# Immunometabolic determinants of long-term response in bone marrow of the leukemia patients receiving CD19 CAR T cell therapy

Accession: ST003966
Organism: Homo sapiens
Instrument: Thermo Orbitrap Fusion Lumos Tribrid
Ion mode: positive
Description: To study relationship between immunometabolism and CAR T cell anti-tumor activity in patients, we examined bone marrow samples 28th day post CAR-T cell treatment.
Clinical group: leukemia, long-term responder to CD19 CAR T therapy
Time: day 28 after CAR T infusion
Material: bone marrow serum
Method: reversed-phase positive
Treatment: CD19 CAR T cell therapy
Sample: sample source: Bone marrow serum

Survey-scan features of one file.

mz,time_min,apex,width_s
903.815,0.95,1.2e6,4
832.820,0.95,1.2e6,5
937.809,0.95,1.1e6,3
201.073,0.95,9.8e5,11
971.802,0.95,9.6e5,4
651.911,0.95,8.9e5,5
862.336,0.95,8.6e5,3
1040.791,0.95,8.6e5,3
1005.797,0.95,8.3e5,3
726.361,0.95,7.4e5,3
313.036,0.96,3.8e6,6
393.083,0.96,2.5e6,8
720.960,0.96,2.2e6,6
449.011,0.96,1.8e6,7
699.854,0.96,1.4e6,3
665.860,0.96,1.3e6,5
975.147,0.96,1.3e6,3
245.049,0.96,1.3e6,7
381.023,0.96,1.2e6,6
259.064,0.96,9.4e5,7
624.926,0.96,8.7e5,3
1156.781,0.96,8.6e5,4
539.978,0.96,8.2e5,3
1201.772,0.96,8.1e5,3
1167.776,0.96,7.9e5,3
788.948,0.96,2.5e6,6
584.986,0.96,2.4e6,7
856.935,0.96,1.8e6,6
881.879,0.96,1.8e6,5
745.906,0.96,1.8e6,5
915.873,0.96,1.7e6,3
786.908,0.96,1.6e6,6
684.926,0.96,1.5e6,5
813.893,0.96,1.5e6,5
1020.472,0.96,1.4e6,3
726.907,0.96,1.2e6,5
983.861,0.96,1.2e6,5
949.867,0.96,1.1e6,4
1133.785,0.96,1.1e6,5
924.922,0.96,1.0e6,6
